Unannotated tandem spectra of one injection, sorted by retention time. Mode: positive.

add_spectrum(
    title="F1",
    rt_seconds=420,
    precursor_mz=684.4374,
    peak_mz=[173.097, 321.199, 371.767, 388.239, 390.298, 404.312, 409.373, 478.353, 511.814, 684.433],
    height=[21, 24, 27, 24, 21, 39, 20, 22, 23, 100]
)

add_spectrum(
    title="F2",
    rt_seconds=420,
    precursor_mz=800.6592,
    peak_mz=[104.109, 184.072, 264.270, 321.242, 489.324, 504.313, 602.591, 620.595],
    height=[4, 100, 14, 5, 5, 8, 17, 8]
)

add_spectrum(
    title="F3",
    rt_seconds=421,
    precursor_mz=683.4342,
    peak_mz=[133.086, 263.130, 264.262, 346.252, 381.271, 478.345, 487.282, 489.742, 526.238, 683.435],
    height=[14, 9, 8, 9, 9, 9, 9, 9, 10, 100]
)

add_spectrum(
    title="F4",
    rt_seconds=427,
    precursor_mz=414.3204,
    peak_mz=[121.065, 122.067, 129.090, 133.083, 163.110, 165.092, 185.081, 313.212, 337.687, 339.216],
    height=[100, 20, 68, 20, 13, 23, 14, 16, 15, 17]
)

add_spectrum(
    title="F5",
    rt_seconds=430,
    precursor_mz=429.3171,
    peak_mz=[101.085, 174.148, 293.098, 297.275, 298.311, 307.210, 313.204, 355.223, 370.273, 429.317],
    height=[9, 21, 9, 14, 9, 9, 10, 9, 10, 100]
)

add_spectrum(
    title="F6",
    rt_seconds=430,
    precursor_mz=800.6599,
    peak_mz=[184.072, 185.075, 264.267, 282.277, 383.167, 602.583, 604.603, 620.598, 621.595, 782.644],
    height=[100, 9, 11, 9, 5, 13, 6, 12, 9, 9]
)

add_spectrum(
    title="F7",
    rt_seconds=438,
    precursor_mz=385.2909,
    peak_mz=[103.057, 114.094, 120.084, 137.063, 174.150, 184.067, 208.204, 296.198, 324.320, 385.290],
    height=[7, 9, 7, 8, 10, 14, 7, 8, 21, 100]
)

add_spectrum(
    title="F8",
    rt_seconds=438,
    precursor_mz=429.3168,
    peak_mz=[173.131, 184.075, 202.086, 264.266, 313.208, 365.313, 410.307, 419.245, 425.000, 429.317],
    height=[22, 13, 13, 13, 10, 15, 14, 14, 11, 100]
)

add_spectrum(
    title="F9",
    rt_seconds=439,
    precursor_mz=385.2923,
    peak_mz=[110.097, 158.061, 171.113, 178.097, 194.122, 216.992, 255.063, 332.219, 348.264, 385.292],
    height=[8, 10, 8, 11, 8, 9, 10, 12, 10, 100]
)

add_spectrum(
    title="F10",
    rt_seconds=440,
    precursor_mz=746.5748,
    peak_mz=[133.086, 184.072, 185.073, 267.270, 297.244, 308.291, 603.548, 605.548, 606.559, 607.568],
    height=[8, 100, 8, 6, 6, 12, 5, 23, 13, 5]
)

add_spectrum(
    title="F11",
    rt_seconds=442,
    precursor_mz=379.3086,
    peak_mz=[121.108, 147.077, 182.076, 184.070, 198.989, 233.187, 259.944, 339.183, 359.188, 379.310],
    height=[10, 11, 16, 28, 12, 10, 10, 10, 11, 100]
)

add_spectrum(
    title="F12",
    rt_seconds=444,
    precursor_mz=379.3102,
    peak_mz=[136.122, 141.131, 184.072, 223.119, 261.292, 264.267, 265.272, 313.194, 343.318, 379.309],
    height=[10, 11, 24, 8, 8, 16, 9, 14, 10, 100]
)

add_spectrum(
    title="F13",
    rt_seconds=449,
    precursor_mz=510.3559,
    peak_mz=[104.108, 109.100, 123.113, 125.001, 369.335, 370.337, 451.333, 475.258, 493.358, 508.550],
    height=[35, 19, 19, 16, 100, 54, 20, 18, 15, 29]
)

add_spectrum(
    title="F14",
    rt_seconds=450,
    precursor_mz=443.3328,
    peak_mz=[104.112, 120.086, 144.082, 174.154, 184.073, 249.155, 265.269, 367.367, 398.327, 443.334],
    height=[12, 7, 8, 7, 7, 7, 7, 7, 7, 100]
)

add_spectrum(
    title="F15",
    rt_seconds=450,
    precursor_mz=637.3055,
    peak_mz=[173.134, 184.073, 287.159, 321.238, 337.017, 393.084, 553.282, 581.242, 582.237, 637.299],
    height=[19, 26, 17, 26, 22, 27, 17, 100, 34, 23]
)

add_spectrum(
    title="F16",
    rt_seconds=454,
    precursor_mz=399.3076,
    peak_mz=[166.064, 180.966, 184.074, 264.270, 310.317, 321.210, 339.224, 340.220, 380.309, 399.309],
    height=[13, 11, 28, 12, 13, 26, 27, 18, 11, 100]
)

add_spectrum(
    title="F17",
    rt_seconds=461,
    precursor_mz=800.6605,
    peak_mz=[184.072, 185.077, 264.267, 602.582, 603.593, 620.596, 621.596],
    height=[100, 11, 18, 11, 4, 5, 5]
)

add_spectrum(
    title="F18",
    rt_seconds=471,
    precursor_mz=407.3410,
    peak_mz=[142.162, 182.082, 184.073, 264.269, 295.195, 319.189, 331.212, 364.227, 405.393, 407.342],
    height=[5, 7, 21, 21, 8, 5, 6, 5, 5, 100]
)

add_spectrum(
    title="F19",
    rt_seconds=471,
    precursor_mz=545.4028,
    peak_mz=[119.088, 148.937, 200.146, 245.077, 265.178, 293.170, 312.150, 312.681, 318.170, 545.404],
    height=[13, 11, 11, 12, 12, 11, 11, 13, 11, 100]
)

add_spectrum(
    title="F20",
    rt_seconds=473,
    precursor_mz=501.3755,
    peak_mz=[129.092, 134.066, 140.070, 158.080, 165.095, 205.181, 210.208, 245.226, 265.094, 501.377],
    height=[14, 9, 9, 10, 9, 11, 11, 9, 12, 100]
)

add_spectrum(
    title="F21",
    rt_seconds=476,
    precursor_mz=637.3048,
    peak_mz=[184.074, 325.212, 353.264, 354.264, 393.083, 394.084, 525.177, 581.240, 582.244, 637.303],
    height=[20, 13, 23, 14, 15, 18, 33, 100, 39, 29]
)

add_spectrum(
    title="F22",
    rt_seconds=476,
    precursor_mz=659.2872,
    peak_mz=[267.125, 323.184, 323.265, 324.182, 353.266, 415.176, 433.183, 471.241, 520.508, 659.289],
    height=[27, 88, 30, 27, 39, 26, 35, 30, 32, 100]
)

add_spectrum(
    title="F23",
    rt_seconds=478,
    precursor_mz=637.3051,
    peak_mz=[184.078, 353.266, 354.262, 393.083, 411.108, 525.178, 581.240, 582.243, 625.181, 637.309],
    height=[13, 14, 13, 21, 13, 59, 100, 36, 13, 30]
)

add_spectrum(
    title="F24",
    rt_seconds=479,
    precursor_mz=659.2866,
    peak_mz=[264.265, 267.120, 268.123, 301.138, 323.183, 349.268, 471.238, 527.294, 528.318, 659.290],
    height=[20, 36, 29, 21, 100, 28, 34, 31, 20, 76]
)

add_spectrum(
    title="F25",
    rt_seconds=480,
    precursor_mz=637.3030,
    peak_mz=[200.059, 219.174, 337.201, 393.082, 525.176, 526.181, 581.243, 582.241, 635.382, 637.302],
    height=[10, 15, 15, 20, 21, 11, 100, 36, 16, 37]
)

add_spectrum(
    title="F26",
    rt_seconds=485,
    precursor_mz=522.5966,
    peak_mz=[137.133, 153.060, 252.154, 308.180, 311.160, 348.361, 383.353, 384.351, 417.196, 522.596],
    height=[7, 7, 7, 14, 8, 8, 30, 8, 7, 100]
)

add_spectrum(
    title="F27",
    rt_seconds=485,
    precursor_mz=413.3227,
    peak_mz=[121.068, 125.065, 132.105, 153.054, 171.063, 237.129, 264.264, 272.287, 313.206, 413.320],
    height=[10, 11, 9, 100, 15, 9, 12, 9, 14, 58]
)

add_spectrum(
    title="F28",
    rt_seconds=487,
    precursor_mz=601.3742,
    peak_mz=[184.070, 219.175, 267.123, 268.131, 286.307, 319.191, 323.182, 325.205, 337.203, 415.176],
    height=[24, 22, 56, 38, 19, 37, 100, 24, 37, 30]
)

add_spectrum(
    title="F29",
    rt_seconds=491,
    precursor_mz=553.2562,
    peak_mz=[264.276, 277.754, 286.314, 289.184, 314.201, 347.248, 391.284, 419.178, 550.354, 553.256],
    height=[6, 7, 6, 6, 8, 6, 6, 11, 7, 100]
)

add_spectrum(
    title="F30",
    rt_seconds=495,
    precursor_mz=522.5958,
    peak_mz=[155.009, 184.071, 228.196, 240.030, 240.243, 270.317, 336.231, 363.177, 491.463, 522.595],
    height=[12, 7, 5, 9, 5, 5, 5, 6, 5, 100]
)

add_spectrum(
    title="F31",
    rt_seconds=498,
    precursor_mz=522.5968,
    peak_mz=[98.060, 129.143, 155.010, 173.027, 237.184, 264.273, 292.292, 422.263, 493.487, 522.598],
    height=[6, 6, 7, 6, 6, 8, 6, 6, 9, 100]
)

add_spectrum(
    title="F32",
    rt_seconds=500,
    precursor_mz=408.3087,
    peak_mz=[94.026, 166.065, 181.086, 184.072, 192.133, 210.185, 250.175, 262.260, 295.157, 339.218],
    height=[11, 11, 10, 100, 16, 12, 14, 12, 11, 17]
)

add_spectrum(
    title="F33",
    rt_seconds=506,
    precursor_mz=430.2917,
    peak_mz=[120.080, 139.076, 195.063, 318.168, 319.169, 319.210, 322.222, 399.381, 428.344, 430.291],
    height=[18, 15, 21, 86, 18, 13, 13, 18, 13, 100]
)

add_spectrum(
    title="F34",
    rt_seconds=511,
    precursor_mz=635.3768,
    peak_mz=[184.074, 211.093, 233.079, 251.094, 285.245, 404.221, 463.229, 575.350, 632.447, 635.376],
    height=[41, 20, 24, 39, 20, 22, 19, 55, 25, 100]
)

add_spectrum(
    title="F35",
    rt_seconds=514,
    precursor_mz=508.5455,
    peak_mz=[123.104, 186.074, 228.028, 247.245, 256.258, 270.311, 301.181, 445.369, 490.455, 508.544],
    height=[14, 14, 13, 15, 16, 13, 17, 15, 18, 100]
)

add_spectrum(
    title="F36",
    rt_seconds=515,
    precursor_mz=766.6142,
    peak_mz=[184.072, 185.076, 186.077, 221.174, 250.177, 266.173, 362.302, 624.503, 627.540, 762.597],
    height=[100, 25, 6, 14, 11, 8, 5, 7, 6, 8]
)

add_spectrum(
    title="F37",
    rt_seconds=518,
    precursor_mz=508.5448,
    peak_mz=[137.096, 159.089, 184.073, 219.111, 245.151, 258.229, 269.197, 471.383, 506.385, 508.543],
    height=[14, 13, 17, 14, 17, 16, 15, 16, 20, 100]
)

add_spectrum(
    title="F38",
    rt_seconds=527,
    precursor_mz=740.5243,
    peak_mz=[125.002, 173.131, 184.072, 278.225, 313.272, 599.502, 600.510, 682.467, 683.489, 684.492],
    height=[13, 15, 100, 13, 54, 53, 24, 20, 16, 17]
)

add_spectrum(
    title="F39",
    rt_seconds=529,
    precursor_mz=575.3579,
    peak_mz=[215.131, 251.092, 264.143, 513.327, 517.406, 518.392, 531.345, 532.341, 573.431, 575.354],
    height=[14, 21, 12, 14, 14, 18, 19, 19, 16, 100]
)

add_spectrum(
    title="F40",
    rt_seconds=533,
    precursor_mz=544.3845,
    peak_mz=[161.059, 179.067, 183.064, 185.082, 189.054, 207.066, 225.075, 226.080, 258.136, 370.262],
    height=[37, 22, 29, 24, 22, 74, 100, 26, 34, 27]
)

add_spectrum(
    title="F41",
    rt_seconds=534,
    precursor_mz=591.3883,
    peak_mz=[140.068, 231.212, 314.233, 477.249, 479.256, 531.365, 531.398, 533.411, 589.415, 591.385],
    height=[16, 17, 17, 18, 34, 24, 19, 32, 19, 100]
)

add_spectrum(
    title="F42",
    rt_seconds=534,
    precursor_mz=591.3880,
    peak_mz=[124.092, 132.103, 237.227, 378.230, 471.343, 478.262, 479.262, 533.428, 589.366, 591.388],
    height=[15, 14, 14, 14, 18, 14, 31, 19, 16, 100]
)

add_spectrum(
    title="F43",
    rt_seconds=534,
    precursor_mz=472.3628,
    peak_mz=[125.059, 135.041, 135.113, 153.054, 154.057, 171.064, 172.117, 226.259, 244.262, 397.356],
    height=[28, 21, 13, 100, 16, 42, 12, 16, 24, 14]
)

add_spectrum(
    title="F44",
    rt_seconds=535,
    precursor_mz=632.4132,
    peak_mz=[124.050, 205.083, 233.081, 251.088, 252.173, 269.136, 270.099, 329.241, 630.414, 632.414],
    height=[29, 23, 59, 77, 23, 23, 35, 31, 37, 100]
)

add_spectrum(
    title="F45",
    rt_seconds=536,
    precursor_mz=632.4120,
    peak_mz=[138.063, 250.174, 251.091, 266.136, 280.158, 467.416, 572.403, 575.349, 630.402, 632.415],
    height=[17, 21, 21, 20, 15, 15, 20, 22, 21, 100]
)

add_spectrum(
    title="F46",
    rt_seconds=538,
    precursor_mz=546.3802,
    peak_mz=[165.051, 183.066, 185.078, 225.074, 281.142, 282.135, 434.252, 437.217, 544.358, 546.377],
    height=[85, 45, 29, 71, 37, 25, 63, 28, 47, 100]
)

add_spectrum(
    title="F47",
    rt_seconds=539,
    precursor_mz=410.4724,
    peak_mz=[107.050, 123.115, 161.049, 177.053, 184.067, 187.144, 223.212, 242.287, 376.338, 410.471],
    height=[8, 9, 11, 11, 9, 8, 9, 8, 9, 100]
)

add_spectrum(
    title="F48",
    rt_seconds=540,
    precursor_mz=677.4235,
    peak_mz=[185.094, 186.079, 258.283, 333.140, 523.474, 538.521, 561.342, 617.415, 674.458, 677.423],
    height=[14, 14, 13, 13, 13, 17, 14, 17, 13, 100]
)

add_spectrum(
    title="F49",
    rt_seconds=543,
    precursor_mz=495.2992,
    peak_mz=[149.025, 254.246, 255.238, 268.168, 294.164, 403.326, 433.331, 492.404, 493.402, 495.299],
    height=[10, 8, 11, 7, 8, 7, 12, 17, 12, 100]
)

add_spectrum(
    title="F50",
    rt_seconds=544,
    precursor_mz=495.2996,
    peak_mz=[241.221, 363.204, 373.315, 374.309, 381.264, 433.335, 434.335, 492.402, 493.404, 495.298],
    height=[8, 8, 10, 11, 8, 9, 15, 9, 13, 100]
)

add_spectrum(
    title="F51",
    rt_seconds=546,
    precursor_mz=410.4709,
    peak_mz=[107.050, 135.115, 171.003, 184.069, 189.015, 214.254, 265.259, 301.140, 408.324, 410.470],
    height=[10, 5, 4, 4, 7, 5, 5, 4, 5, 100]
)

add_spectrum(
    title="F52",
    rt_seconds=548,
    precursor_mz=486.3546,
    peak_mz=[96.092, 111.119, 159.115, 167.070, 254.249, 262.100, 361.193, 374.228, 375.234, 486.352],
    height=[10, 11, 13, 24, 10, 12, 11, 86, 18, 100]
)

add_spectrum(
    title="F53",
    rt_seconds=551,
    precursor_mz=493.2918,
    peak_mz=[125.135, 361.196, 362.057, 379.210, 391.280, 417.251, 418.266, 431.343, 491.338, 491.355],
    height=[51, 100, 53, 75, 58, 56, 59, 65, 61, 85]
)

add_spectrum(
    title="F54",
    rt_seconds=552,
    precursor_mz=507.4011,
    peak_mz=[137.137, 184.073, 254.244, 445.329, 446.353, 447.377, 448.379, 505.338, 505.392, 507.405],
    height=[25, 27, 79, 38, 35, 43, 19, 21, 22, 100]
)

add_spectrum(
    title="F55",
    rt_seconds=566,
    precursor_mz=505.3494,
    peak_mz=[123.113, 375.202, 385.311, 445.326, 445.365, 446.335, 447.338, 447.381, 448.389, 505.352],
    height=[28, 22, 40, 100, 52, 27, 30, 83, 44, 70]
)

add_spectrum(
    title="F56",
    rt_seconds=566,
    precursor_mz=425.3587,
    peak_mz=[91.058, 137.131, 147.084, 157.132, 173.125, 226.225, 284.296, 324.317, 373.324, 425.358],
    height=[19, 15, 17, 19, 16, 19, 17, 23, 15, 100]
)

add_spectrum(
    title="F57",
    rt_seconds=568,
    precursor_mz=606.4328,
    peak_mz=[258.142, 276.158, 286.310, 304.152, 322.164, 323.167, 425.400, 434.287, 486.399, 606.427],
    height=[26, 24, 25, 34, 100, 31, 18, 31, 19, 53]
)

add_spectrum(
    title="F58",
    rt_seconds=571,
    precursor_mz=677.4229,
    peak_mz=[237.073, 239.090, 257.101, 279.080, 297.094, 536.503, 617.408, 674.460, 675.591, 677.422],
    height=[28, 72, 29, 30, 26, 27, 55, 41, 33, 100]
)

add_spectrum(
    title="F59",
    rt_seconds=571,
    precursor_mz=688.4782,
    peak_mz=[205.083, 251.091, 269.101, 270.105, 325.164, 326.165, 549.487, 631.421, 686.463, 688.476],
    height=[23, 77, 69, 25, 39, 26, 28, 23, 34, 100]
)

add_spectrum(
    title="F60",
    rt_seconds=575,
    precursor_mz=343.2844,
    peak_mz=[184.075, 246.230, 264.269, 265.265, 270.207, 299.194, 301.150, 340.353, 341.266, 341.359],
    height=[66, 17, 42, 63, 18, 18, 16, 20, 22, 100]
)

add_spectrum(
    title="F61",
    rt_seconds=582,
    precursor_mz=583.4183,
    peak_mz=[179.069, 189.052, 197.080, 207.064, 208.071, 225.074, 226.077, 243.089, 299.147, 519.367],
    height=[17, 8, 16, 32, 11, 100, 11, 9, 8, 7]
)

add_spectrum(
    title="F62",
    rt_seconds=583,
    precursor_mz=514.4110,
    peak_mz=[97.103, 109.065, 137.059, 153.053, 181.049, 182.055, 199.058, 255.124, 369.348, 511.574],
    height=[8, 28, 20, 23, 100, 22, 7, 9, 7, 8]
)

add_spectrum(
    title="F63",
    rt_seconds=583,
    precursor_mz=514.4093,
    peak_mz=[95.087, 109.064, 110.068, 125.062, 137.059, 153.055, 181.049, 182.053, 199.057, 493.559],
    height=[5, 21, 5, 5, 10, 15, 100, 11, 16, 5]
)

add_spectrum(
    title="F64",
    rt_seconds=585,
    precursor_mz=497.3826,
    peak_mz=[109.066, 109.101, 153.053, 181.048, 182.054, 254.283, 269.243, 272.296, 495.350, 495.565],
    height=[53, 26, 17, 100, 15, 20, 27, 18, 25, 20]
)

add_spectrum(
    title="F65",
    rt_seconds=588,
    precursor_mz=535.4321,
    peak_mz=[123.115, 473.362, 474.366, 475.410, 476.414, 492.546, 520.581, 533.379, 533.416, 535.432],
    height=[10, 27, 23, 75, 22, 13, 11, 52, 29, 100]
)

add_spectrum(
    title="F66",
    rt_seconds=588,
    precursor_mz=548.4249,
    peak_mz=[109.098, 203.178, 282.277, 283.281, 419.233, 487.377, 488.374, 489.391, 508.543, 548.431],
    height=[19, 17, 100, 26, 17, 31, 22, 19, 18, 57]
)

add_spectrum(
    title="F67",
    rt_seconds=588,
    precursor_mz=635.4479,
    peak_mz=[495.440, 515.434, 521.310, 522.297, 573.416, 575.420, 632.606, 633.437, 633.621, 635.449],
    height=[61, 25, 25, 35, 29, 25, 30, 65, 28, 100]
)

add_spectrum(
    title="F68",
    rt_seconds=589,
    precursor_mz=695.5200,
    peak_mz=[256.131, 274.144, 292.156, 302.139, 311.295, 320.147, 321.151, 338.157, 376.211, 394.223],
    height=[11, 12, 10, 26, 10, 100, 23, 11, 8, 8]
)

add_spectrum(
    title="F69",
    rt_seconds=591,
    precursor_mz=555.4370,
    peak_mz=[106.088, 111.109, 195.102, 256.166, 270.279, 271.283, 309.246, 497.281, 552.640, 553.457],
    height=[22, 19, 19, 19, 23, 21, 19, 100, 30, 20]
)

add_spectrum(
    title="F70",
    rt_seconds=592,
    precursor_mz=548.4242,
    peak_mz=[282.276, 283.278, 427.355, 429.361, 480.443, 487.374, 488.383, 489.390, 545.438, 548.429],
    height=[100, 21, 19, 17, 14, 41, 16, 34, 12, 61]
)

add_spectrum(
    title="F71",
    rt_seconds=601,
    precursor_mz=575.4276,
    peak_mz=[124.942, 132.103, 183.055, 365.773, 455.389, 513.377, 515.410, 516.422, 517.429, 575.428],
    height=[19, 17, 17, 19, 19, 22, 48, 20, 18, 100]
)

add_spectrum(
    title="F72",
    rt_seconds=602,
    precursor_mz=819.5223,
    peak_mz=[184.000, 184.072, 184.129, 185.072, 307.186, 759.518, 760.490, 816.561, 817.575, 819.520],
    height=[5, 100, 4, 7, 4, 4, 8, 26, 14, 36]
)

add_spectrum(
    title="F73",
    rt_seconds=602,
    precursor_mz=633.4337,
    peak_mz=[199.205, 252.264, 264.270, 297.264, 352.363, 494.394, 521.308, 631.416, 631.469, 633.431],
    height=[11, 14, 13, 11, 11, 11, 13, 15, 13, 100]
)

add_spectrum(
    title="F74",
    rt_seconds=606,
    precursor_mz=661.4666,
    peak_mz=[130.159, 495.449, 521.437, 539.620, 601.440, 601.516, 604.463, 659.493, 659.629, 661.468],
    height=[14, 19, 19, 15, 15, 19, 20, 17, 16, 100]
)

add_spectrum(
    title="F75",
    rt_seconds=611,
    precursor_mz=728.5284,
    peak_mz=[184.072, 261.071, 264.271, 279.085, 280.088, 297.096, 298.098, 335.141, 353.159, 354.159],
    height=[21, 15, 23, 100, 18, 81, 17, 20, 99, 28]
)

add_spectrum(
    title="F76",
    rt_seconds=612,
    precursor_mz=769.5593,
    peak_mz=[144.113, 164.007, 184.071, 307.077, 321.106, 466.532, 481.515, 625.509, 627.540, 729.494],
    height=[16, 21, 100, 19, 18, 16, 19, 21, 27, 17]
)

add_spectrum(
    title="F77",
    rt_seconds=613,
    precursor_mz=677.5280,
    peak_mz=[184.074, 293.268, 537.475, 615.454, 617.479, 617.518, 674.469, 675.479, 675.587, 677.532],
    height=[17, 14, 14, 29, 17, 21, 19, 100, 21, 75]
)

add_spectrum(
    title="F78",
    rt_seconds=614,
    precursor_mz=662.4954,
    peak_mz=[124.087, 175.094, 365.264, 521.452, 541.419, 550.377, 602.454, 659.514, 660.641, 662.494],
    height=[27, 12, 12, 17, 15, 12, 20, 13, 17, 100]
)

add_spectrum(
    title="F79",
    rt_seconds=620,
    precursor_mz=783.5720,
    peak_mz=[123.113, 146.979, 165.161, 184.072, 466.527, 649.467, 721.474, 723.516, 725.546, 780.551],
    height=[13, 17, 12, 100, 16, 19, 12, 12, 13, 11]
)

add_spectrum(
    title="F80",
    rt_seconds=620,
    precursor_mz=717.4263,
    peak_mz=[184.073, 253.073, 497.279, 498.282, 575.503, 576.508, 577.523, 647.452, 649.463, 717.428],
    height=[35, 13, 100, 32, 22, 13, 25, 13, 13, 21]
)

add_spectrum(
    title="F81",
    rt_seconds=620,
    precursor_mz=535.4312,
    peak_mz=[220.963, 227.125, 264.265, 270.315, 286.305, 416.397, 475.413, 520.583, 533.545, 535.434],
    height=[47, 45, 100, 43, 47, 46, 73, 66, 52, 80]
)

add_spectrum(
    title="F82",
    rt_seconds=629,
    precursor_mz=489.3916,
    peak_mz=[107.092, 226.955, 269.136, 270.311, 296.141, 381.260, 429.371, 487.358, 487.421, 489.393],
    height=[44, 55, 78, 43, 52, 76, 66, 57, 65, 100]
)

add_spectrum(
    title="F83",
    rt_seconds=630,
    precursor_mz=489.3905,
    peak_mz=[117.026, 123.043, 133.066, 135.031, 197.042, 371.345, 381.261, 487.367, 487.414, 489.397],
    height=[35, 51, 34, 55, 37, 43, 100, 54, 81, 64]
)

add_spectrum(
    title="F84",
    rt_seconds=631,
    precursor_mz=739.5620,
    peak_mz=[130.162, 251.089, 306.136, 308.144, 320.151, 391.279, 480.514, 575.424, 597.478, 739.556],
    height=[79, 67, 69, 96, 52, 52, 91, 95, 75, 100]
)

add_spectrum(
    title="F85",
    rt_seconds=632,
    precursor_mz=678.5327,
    peak_mz=[239.087, 557.494, 616.474, 617.512, 618.510, 675.483, 675.584, 676.491, 676.601, 678.536],
    height=[25, 15, 27, 57, 22, 100, 19, 72, 32, 97]
)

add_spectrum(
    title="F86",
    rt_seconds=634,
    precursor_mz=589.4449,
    peak_mz=[263.165, 529.421, 530.428, 531.463, 532.441, 586.478, 587.419, 587.466, 587.548, 589.448],
    height=[27, 56, 34, 61, 22, 42, 37, 82, 51, 100]
)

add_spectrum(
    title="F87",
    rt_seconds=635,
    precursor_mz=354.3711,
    peak_mz=[112.110, 126.125, 135.007, 184.075, 230.137, 281.301, 284.295, 298.311, 336.354, 354.372],
    height=[13, 17, 13, 20, 11, 12, 16, 16, 16, 100]
)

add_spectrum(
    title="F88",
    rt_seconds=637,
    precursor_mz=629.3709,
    peak_mz=[166.084, 208.132, 313.280, 317.211, 338.183, 575.495, 576.535, 596.635, 627.543, 629.370],
    height=[15, 12, 13, 15, 14, 12, 16, 12, 23, 100]
)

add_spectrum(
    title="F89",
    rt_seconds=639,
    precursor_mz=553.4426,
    peak_mz=[181.047, 199.058, 252.264, 264.266, 265.269, 270.276, 282.277, 311.293, 550.632, 551.633],
    height=[81, 14, 33, 100, 23, 29, 42, 31, 19, 14]
)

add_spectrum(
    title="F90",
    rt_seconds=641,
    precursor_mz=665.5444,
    peak_mz=[121.066, 204.138, 205.141, 250.136, 276.121, 277.125, 278.128, 294.133, 295.143, 510.560],
    height=[17, 17, 18, 22, 100, 19, 16, 17, 14, 13]
)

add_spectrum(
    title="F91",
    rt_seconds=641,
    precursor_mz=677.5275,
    peak_mz=[124.087, 125.089, 163.113, 184.075, 264.265, 326.276, 675.475, 675.514, 675.586, 677.535],
    height=[25, 24, 18, 19, 24, 17, 60, 27, 51, 100]
)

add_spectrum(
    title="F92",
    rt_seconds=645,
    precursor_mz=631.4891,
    peak_mz=[264.266, 313.272, 314.276, 319.224, 320.229, 444.399, 629.361, 629.478, 629.521, 631.491],
    height=[5, 6, 5, 12, 8, 5, 5, 6, 4, 100]
)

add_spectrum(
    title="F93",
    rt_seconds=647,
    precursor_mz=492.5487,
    peak_mz=[119.088, 149.055, 167.044, 242.282, 254.246, 431.379, 489.387, 489.417, 490.426, 492.550],
    height=[7, 11, 7, 13, 35, 8, 11, 8, 23, 100]
)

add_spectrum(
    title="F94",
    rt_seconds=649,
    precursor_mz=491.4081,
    peak_mz=[95.085, 107.048, 163.113, 254.246, 255.249, 263.097, 431.388, 489.395, 489.492, 491.410],
    height=[36, 34, 37, 76, 74, 42, 51, 45, 37, 100]
)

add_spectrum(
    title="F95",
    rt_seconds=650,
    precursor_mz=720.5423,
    peak_mz=[184.072, 324.141, 479.501, 577.524, 578.520, 608.418, 717.527, 717.591, 718.531, 720.546],
    height=[45, 18, 17, 35, 27, 22, 38, 29, 30, 100]
)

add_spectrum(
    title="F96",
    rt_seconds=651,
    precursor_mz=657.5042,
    peak_mz=[118.086, 124.085, 184.067, 264.273, 280.324, 319.226, 378.260, 543.529, 594.525, 657.504],
    height=[21, 13, 13, 17, 13, 29, 13, 12, 12, 100]
)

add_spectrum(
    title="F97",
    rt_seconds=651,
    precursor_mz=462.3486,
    peak_mz=[99.005, 137.093, 141.171, 198.221, 213.164, 281.057, 397.272, 426.378, 431.314, 462.348],
    height=[13, 14, 13, 19, 13, 14, 15, 16, 14, 100]
)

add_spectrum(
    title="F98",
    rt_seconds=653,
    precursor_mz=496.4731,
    peak_mz=[111.118, 124.118, 244.265, 272.289, 378.412, 422.395, 423.398, 479.470, 494.565, 496.471],
    height=[17, 16, 22, 17, 32, 72, 19, 17, 100, 37]
)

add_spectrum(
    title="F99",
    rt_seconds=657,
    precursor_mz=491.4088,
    peak_mz=[173.066, 240.265, 242.282, 254.246, 270.316, 278.272, 282.315, 489.373, 489.425, 491.415],
    height=[32, 39, 55, 100, 47, 31, 38, 32, 40, 34]
)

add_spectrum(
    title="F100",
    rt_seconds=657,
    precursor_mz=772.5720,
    peak_mz=[184.071, 189.099, 263.236, 267.084, 285.092, 355.159, 355.224, 392.288, 769.625, 772.564],
    height=[62, 22, 18, 31, 25, 21, 18, 22, 20, 100]
)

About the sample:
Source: Homo sapiens
Acquired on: maXis
This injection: dose: pH 7.5; material: cystic fibrosis sputum; clinical group: cystic fibrosis; treatment: culture in medium at set pH
Title: WinCF pH Experiment Dec 2015
Tags: Cystic Fibrosis
